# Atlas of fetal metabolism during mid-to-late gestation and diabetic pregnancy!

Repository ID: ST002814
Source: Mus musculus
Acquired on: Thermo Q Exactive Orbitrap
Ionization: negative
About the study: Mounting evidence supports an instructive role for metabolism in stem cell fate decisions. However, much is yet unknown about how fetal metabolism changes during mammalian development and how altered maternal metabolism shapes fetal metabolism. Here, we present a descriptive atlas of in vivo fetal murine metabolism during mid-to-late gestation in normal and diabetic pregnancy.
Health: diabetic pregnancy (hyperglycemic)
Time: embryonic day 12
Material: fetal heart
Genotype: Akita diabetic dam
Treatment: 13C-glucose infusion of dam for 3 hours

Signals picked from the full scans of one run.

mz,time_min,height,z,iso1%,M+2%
294.081,8.78,2.1e4,-,-,-
138.979,8.78,1.9e4,-,-,-
755.071,8.78,1.7e4,-,-,-
167.996,8.78,1.5e4,-,-,-
226.107,8.78,1.3e4,-,-,-
193.034,8.83,2.3e5,1,9,25
351.098,8.83,1.9e5,1,11,-
219.061,8.83,1.5e5,-,-,-
208.023,8.83,1.1e5,-,-,-
160.023,8.83,9.4e4,-,-,-
102.026,8.83,9.2e4,-,-,-
266.087,8.83,8.7e4,-,-,-
274.140,8.83,8.1e4,-,-,-
295.080,8.83,7.7e4,-,-,-
466.012,8.83,7.3e4,-,-,-
161.007,8.83,6.9e4,-,-,-
324.993,8.83,6.9e4,-,-,-
488.056,8.83,6.8e4,-,-,-
177.039,8.83,6.1e4,-,-,-
167.008,8.83,4.8e4,-,-,-
232.020,8.83,4.5e4,-,-,-
622.066,8.83,4.5e4,-,-,-
492.116,8.83,4.1e4,-,-,-
407.105,8.83,3.7e4,-,-,-
179.008,8.83,3.6e4,-,-,-
123.018,8.83,3.6e4,-,-,-
329.054,8.83,3.5e4,-,-,-
263.941,8.83,3.5e4,-,-,-
164.033,8.83,3.5e4,-,-,-
318.976,8.83,3.4e4,-,-,-
607.031,8.83,3.4e4,-,-,-
318.985,8.83,3.3e4,-,-,-
246.024,8.83,3.1e4,-,-,-
249.014,8.83,2.9e4,-,-,-
103.029,8.83,2.9e4,-,-,-
172.023,8.83,2.9e4,-,-,-
447.093,8.83,2.7e4,-,-,-
379.006,8.83,2.2e4,-,-,-
340.958,8.83,2.2e4,-,-,-
196.023,8.83,2.2e4,-,-,-
510.038,8.83,1.7e4,-,-,-
163.013,8.83,1.7e4,-,-,-
380.988,8.83,1.6e4,-,-,-
542.006,8.83,1.5e4,-,-,-
180.065,8.83,1.3e4,-,-,-
201.985,8.89,9.7e4,-,-,-
180.003,8.89,8.8e4,-,-,-
217.987,8.89,8.0e4,-,-,-
370.029,8.89,6.9e4,-,-,-
246.072,8.89,4.5e4,-,-,-
390.096,8.89,4.0e4,-,-,-
140.027,8.89,3.8e4,-,-,-
400.988,8.89,3.5e4,-,-,-
514.098,8.89,3.4e4,-,-,-
346.975,8.89,3.3e4,-,-,-
179.990,8.89,3.0e4,-,-,-
295.965,8.89,3.0e4,-,-,-
235.960,8.89,2.8e4,-,-,-
237.039,8.89,2.8e4,-,-,-
373.079,8.89,2.3e4,-,-,-
281.951,8.89,1.9e4,-,-,-
157.013,8.89,1.7e4,-,-,-
322.043,8.94,2.1e5,-,-,-
138.018,8.94,2.0e5,-,-,-
136.021,8.94,8.6e4,-,-,-
209.019,8.94,6.7e4,-,-,-
267.957,8.94,4.0e4,-,-,-
260.124,8.94,3.0e4,-,-,-
408.106,8.94,2.9e4,-,-,-
695.199,8.94,2.9e4,-,-,-
317.062,8.94,2.4e4,-,-,-
205.034,8.94,2.3e4,-,-,-
392.011,8.94,2.3e4,-,-,-
182.941,8.94,2.3e4,-,-,-
147.048,8.94,2.2e4,-,-,-
210.985,8.94,2.1e4,-,-,-
170.081,8.94,1.7e4,-,-,-
422.970,8.94,1.7e4,-,-,-
347.095,8.94,1.5e4,-,-,-
503.159,8.94,1.4e4,-,-,-
237.987,8.99,1.3e5,-,-,-
400.039,8.99,4.8e4,-,-,-
167.000,8.99,3.9e4,-,-,-
242.050,8.99,3.4e4,-,-,-
281.935,8.99,3.1e4,-,-,-
215.031,8.99,2.5e4,-,-,-
139.005,8.99,2.0e4,-,-,-
610.162,8.99,1.7e4,-,-,-
155.106,8.99,1.3e4,-,-,-
143.011,8.99,1.1e4,-,-,-
116.927,9.05,2.6e5,-,-,-
320.074,9.05,2.0e5,1,7,-
387.116,9.05,1.9e5,1,15,-
194.904,9.05,1.5e5,-,-,-
342.055,9.05,1.2e5,-,-,-
133.006,9.05,1.2e5,-,-,-
364.065,9.05,1.0e5,-,-,-
283.028,9.05,5.9e4,-,-,-
182.896,9.05,5.5e4,-,-,-
336.070,9.05,5.1e4,-,-,-
334.124,9.05,4.8e4,-,-,-
133.005,9.05,4.5e4,-,-,-
422.021,9.05,4.1e4,-,-,-
105.018,9.05,3.7e4,-,-,-
364.037,9.05,3.5e4,-,-,-
361.006,9.05,3.3e4,-,-,-
608.051,9.05,3.0e4,-,-,-
349.160,9.05,2.9e4,-,-,-
176.042,9.05,2.9e4,-,-,-
409.098,9.05,2.1e4,-,-,-
184.892,9.05,1.9e4,-,-,-
144.966,9.05,1.6e4,-,-,-
190.143,9.05,1.4e4,-,-,-
142.086,9.05,1.3e4,-,-,-
154.013,9.05,1.3e4,-,-,-
185.117,9.05,1.1e4,-,-,-
140.916,9.10,1.8e5,-,-,-
359.118,9.10,1.2e5,-,-,-
201.036,9.10,1.2e5,-,-,-
163.023,9.10,1.1e5,-,-,-
182.936,9.10,1.1e5,-,-,-
236.987,9.10,1.1e5,-,-,-
263.037,9.10,8.1e4,-,-,-
122.905,9.10,8.0e4,-,-,-
467.032,9.10,7.8e4,-,-,-
259.969,9.10,7.2e4,-,-,-
321.062,9.10,6.7e4,-,-,-
183.030,9.10,5.1e4,-,-,-
241.029,9.10,4.8e4,-,-,-
245.102,9.10,4.1e4,-,-,-
235.012,9.10,4.0e4,-,-,-
560.137,9.10,3.8e4,-,-,-
222.060,9.10,3.7e4,-,-,-
199.036,9.10,3.4e4,-,-,-
235.990,9.10,3.3e4,-,-,-
245.026,9.10,3.3e4,-,-,-
296.014,9.10,3.2e4,-,-,-
261.037,9.10,3.1e4,-,-,-
72.991,9.10,3.0e4,-,-,-
228.048,9.10,2.8e4,-,-,-
219.047,9.10,2.6e4,-,-,-
285.019,9.10,2.5e4,-,-,-
190.971,9.10,2.3e4,-,-,-
219.035,9.10,2.2e4,-,-,-
185.075,9.10,2.2e4,-,-,-
125.023,9.10,1.7e4,-,-,-
190.013,9.10,1.0e4,-,-,-
132.996,9.17,2.2e5,-,-,-
133.007,9.17,1.8e5,1,15,13
133.029,9.17,1.5e5,-,-,-
71.012,9.17,1.4e5,-,-,-
133.008,9.17,1.4e5,-,-,-
133.053,9.17,1.2e5,-,-,-
133.017,9.17,1.2e5,-,-,-
277.032,9.17,1.2e5,-,-,-
132.972,9.17,1.1e5,-,-,-
133.031,9.17,1.0e5,-,-,-
299.014,9.17,7.9e4,-,-,-
154.994,9.17,7.0e4,-,-,-
133.034,9.17,6.9e4,-,-,-
133.019,9.17,6.7e4,-,-,-
132.992,9.17,6.4e4,-,-,-
118.012,9.17,5.0e4,-,-,-
133.021,9.17,4.3e4,-,-,-
165.010,9.17,4.3e4,-,-,-
281.003,9.17,3.9e4,-,-,-
133.023,9.17,3.1e4,-,-,-
205.024,9.17,2.9e4,-,-,-
565.010,9.17,2.6e4,-,-,-
314.964,9.17,2.5e4,-,-,-
336.998,9.17,2.1e4,-,-,-
72.016,9.17,2.1e4,-,-,-
393.042,9.17,2.0e4,-,-,-
470.108,9.17,2.0e4,-,-,-
252.038,9.17,1.8e4,-,-,-
167.052,9.17,1.5e4,-,-,-
189.029,9.17,1.4e4,-,-,-
265.041,9.22,2.1e5,-,-,-
262.031,9.22,1.5e5,-,-,-
182.987,9.22,9.1e4,-,-,-
198.003,9.22,8.8e4,-,-,-
137.023,9.22,4.6e4,-,-,-
220.982,9.22,4.4e4,-,-,-
184.931,9.22,3.5e4,-,-,-
252.972,9.22,3.4e4,-,-,-
211.032,9.22,2.1e4,-,-,-
320.995,9.22,2.1e4,-,-,-
115.015,9.22,1.6e4,-,-,-
296.055,9.22,1.5e4,-,-,-
230.990,9.22,1.5e4,-,-,-
188.091,9.22,1.5e4,-,-,-
184.994,9.22,1.2e4,-,-,-
292.042,9.27,2.1e5,-,-,-
78.957,9.27,1.4e5,-,-,-
168.989,9.27,1.3e5,-,-,-
293.045,9.27,1.3e5,1,33,-
200.985,9.27,1.1e5,-,-,-
387.008,9.27,6.5e4,1,32,-
82.004,9.27,3.6e4,-,-,-
311.013,9.27,3.0e4,-,-,-
408.989,9.27,2.8e4,-,-,-
171.999,9.27,2.7e4,-,-,-
229.070,9.27,2.6e4,-,-,-
162.018,9.27,2.5e4,-,-,-
137.980,9.27,1.9e4,-,-,-
360.008,9.27,1.4e4,-,-,-
146.008,9.33,6.6e4,-,-,-
406.091,9.33,6.3e4,-,-,-
414.096,9.33,3.4e4,-,-,-
321.049,9.33,1.8e4,-,-,-
221.181,9.33,1.5e4,-,-,-
121.043,9.33,1.1e4,-,-,-
289.114,9.38,1.0e5,1,24,-
182.995,9.38,7.0e4,1,17,-
497.052,9.38,4.2e4,-,-,-
377.011,9.38,3.5e4,-,-,-
135.046,9.38,3.4e4,-,-,-
535.034,9.38,2.9e4,-,-,-
207.046,9.38,2.2e4,-,-,-
252.017,9.38,1.7e4,-,-,-
135.049,9.38,1.4e4,-,-,-
180.065,9.38,1.4e4,-,-,-
135.038,9.38,1.3e4,-,-,-
426.062,9.38,1.1e4,-,-,-
568.055,9.43,2.5e5,1,40,-
571.065,9.43,2.4e5,1,18,8
258.977,9.43,1.8e5,-,-,-
228.995,9.43,1.7e5,-,-,-
415.034,9.43,1.1e5,-,-,-
587.027,9.43,1.1e5,1,34,23
282.019,9.43,1.1e5,2,32,-
570.061,9.43,7.8e4,-,-,-
128.984,9.43,6.4e4,-,-,-
326.972,9.43,5.9e4,-,-,-
423.020,9.43,5.1e4,-,-,-
157.010,9.43,4.4e4,-,-,-
307.150,9.43,3.9e4,-,-,-
348.954,9.43,3.2e4,-,-,-
250.977,9.43,2.6e4,-,-,-
283.022,9.43,2.5e4,-,-,-
304.990,9.43,2.5e4,-,-,-
590.037,9.43,2.3e4,-,-,-
706.985,9.43,2.2e4,-,-,-
190.950,9.43,2.2e4,-,-,-
418.101,9.43,1.7e4,-,-,-
280.958,9.43,1.6e4,-,-,-
374.075,9.43,1.6e4,-,-,-
276.969,9.43,1.5e4,-,-,-
665.211,9.43,1.5e4,-,-,-
440.082,9.43,1.5e4,-,-,-
314.904,9.43,1.4e4,-,-,-
163.013,9.43,1.4e4,-,-,-
145.122,9.43,1.3e4,-,-,-
233.019,9.43,1.3e4,-,-,-
96.979,9.43,9.7e3,-,-,-
152.985,9.49,2.3e5,-,-,-
116.927,9.49,1.9e5,-,-,-
183.003,9.49,1.1e5,-,-,-
194.904,9.49,9.1e4,-,-,-
425.079,9.49,8.6e4,-,-,-
178.902,9.49,6.3e4,-,-,-
685.003,9.49,4.2e4,-,-,-
135.023,9.49,3.7e4,-,-,-
391.025,9.49,2.7e4,-,-,-
609.009,9.49,2.4e4,-,-,-
293.968,9.49,2.3e4,-,-,-
593.047,9.49,2.2e4,-,-,-
126.001,9.49,2.0e4,-,-,-
310.987,9.49,2.0e4,-,-,-
335.156,9.49,1.8e4,-,-,-
407.078,9.49,1.6e4,-,-,-
206.987,9.49,1.4e4,-,-,-
163.075,9.49,1.2e4,-,-,-
139.013,9.54,1.7e5,-,-,-
217.972,9.54,7.1e4,-,-,-
176.018,9.54,3.7e4,-,-,-
197.019,9.54,3.6e4,-,-,-
315.949,9.54,3.2e4,-,-,-
265.070,9.54,3.0e4,-,-,-
95.023,9.54,2.0e4,-,-,-
127.075,9.54,1.8e4,-,-,-
241.010,9.54,1.7e4,-,-,-
166.974,9.54,1.6e4,-,-,-
337.931,9.54,1.3e4,-,-,-
206.019,9.54,1.1e4,-,-,-
536.066,9.60,1.1e5,1,19,-
194.945,9.60,8.8e4,-,-,-
319.042,9.60,7.4e4,-,-,-
189.039,9.60,5.5e4,-,-,-
384.031,9.60,4.9e4,-,-,-
365.059,9.60,2.4e4,-,-,-
460.025,9.60,2.1e4,-,-,-
132.029,9.66,1.1e5,-,-,-
402.993,9.66,9.3e4,-,-,-
176.038,9.66,8.2e4,-,-,-
467.042,9.66,6.4e4,-,-,-
182.946,9.66,4.6e4,-,-,-
177.041,9.66,4.0e4,-,-,-
456.019,9.66,3.3e4,-,-,-
181.024,9.66,3.0e4,-,-,-
135.012,9.66,2.5e4,-,-,-
164.984,9.66,2.1e4,-,-,-
394.090,9.66,2.0e4,-,-,-
489.024,9.66,1.9e4,-,-,-
201.980,9.66,1.8e4,-,-,-
356.998,9.71,2.3e5,1,15,11
160.960,9.71,1.3e5,-,-,-
317.097,9.71,1.0e5,-,-,-
519.049,9.71,1.0e5,-,-,-
154.997,9.71,9.2e4,-,-,-
281.003,9.71,6.9e4,1,26,-
220.982,9.71,5.6e4,-,-,-
182.980,9.71,4.7e4,-,-,-
231.086,9.71,4.3e4,-,-,-
470.108,9.71,4.0e4,-,-,-
525.069,9.71,3.9e4,-,-,-
363.018,9.71,3.8e4,-,-,-
176.934,9.71,3.6e4,-,-,-
541.032,9.71,3.3e4,-,-,-
400.961,9.71,3.1e4,-,-,-
162.967,9.71,2.7e4,-,-,-
360.008,9.71,2.7e4,-,-,-
236.947,9.71,2.3e4,-,-,-
138.978,9.71,2.0e4,-,-,-
476.956,9.71,2.0e4,-,-,-
512.110,9.71,1.9e4,-,-,-
220.969,9.71,1.9e4,-,-,-
400.040,9.71,1.7e4,-,-,-
416.964,9.71,1.6e4,-,-,-
197.008,9.71,1.5e4,-,-,-
184.977,9.71,1.5e4,-,-,-
184.943,9.71,1.3e4,-,-,-
210.003,9.71,1.3e4,-,-,-
437.052,9.71,1.2e4,-,-,-
96.965,9.71,1.0e4,-,-,-
404.051,9.71,1.0e4,-,-,-
234.157,9.71,9.7e3,-,-,-
505.986,9.77,1.9e5,1,13,-
378.979,9.77,1.0e5,1,21,14
527.953,9.77,5.0e4,1,31,-
225.014,9.77,5.0e4,-,-,-
212.953,9.77,5.0e4,-,-,-
155.008,9.77,4.1e4,-,-,-
336.998,9.77,3.3e4,-,-,-
263.474,9.77,2.9e4,-,-,-
249.014,9.77,2.3e4,-,-,-
373.098,9.77,2.1e4,-,-,-
254.912,9.77,2.0e4,-,-,-
492.090,9.77,1.5e4,-,-,-
498.938,9.77,1.2e4,-,-,-
346.054,9.77,1.0e4,-,-,-
296.007,9.83,1.7e5,1,9,-
208.024,9.83,1.1e5,-,-,-
274.140,9.83,5.9e4,-,-,-
349.052,9.83,5.6e4,-,-,-
241.058,9.83,5.3e4,-,-,-
215.055,9.83,4.9e4,-,-,-
235.023,9.83,4.4e4,-,-,-
179.008,9.83,4.0e4,-,-,-
136.014,9.83,2.7e4,-,-,-
302.145,9.83,2.6e4,-,-,-
164.034,9.83,2.2e4,-,-,-
742.065,9.83,2.0e4,-,-,-
135.065,9.83,1.6e4,-,-,-
179.033,9.83,1.5e4,-,-,-
384.999,9.83,1.5e4,-,-,-
330.038,9.83,1.5e4,-,-,-
252.923,9.83,1.4e4,-,-,-
88.002,9.83,1.3e4,-,-,-
243.086,9.83,1.1e4,-,-,-
268.070,9.83,1.1e4,-,-,-
206.008,9.83,1.0e4,-,-,-
223.023,9.89,1.4e5,-,-,-
116.927,9.89,1.2e5,-,-,-
118.950,9.89,1.0e5,-,-,-
118.997,9.89,8.7e4,-,-,-
194.904,9.89,6.3e4,-,-,-
174.945,9.89,5.9e4,-,-,-
136.960,9.89,5.5e4,-,-,-
149.007,9.89,4.0e4,-,-,-
313.033,9.89,3.9e4,-,-,-
238.909,9.89,2.8e4,-,-,-
165.029,9.89,2.1e4,-,-,-
264.907,9.89,1.9e4,-,-,-
227.018,9.89,9.8e3,-,-,-
158.942,9.95,1.0e5,-,-,-
308.056,9.95,9.7e4,-,-,-
285.072,9.95,9.2e4,1,14,-
172.956,9.95,9.0e4,-,-,-
188.938,9.95,7.9e4,-,-,-
184.966,9.95,7.5e4,-,-,-
224.914,9.95,6.7e4,-,-,-
216.927,9.95,6.6e4,-,-,-
401.058,9.95,6.4e4,-,-,-
325.064,9.95,5.7e4,-,-,-
224.019,9.95,4.6e4,-,-,-
286.012,9.95,4.5e4,-,-,-
192.918,9.95,4.1e4,-,-,-
228.930,9.95,3.8e4,-,-,-
260.891,9.95,3.1e4,-,-,-
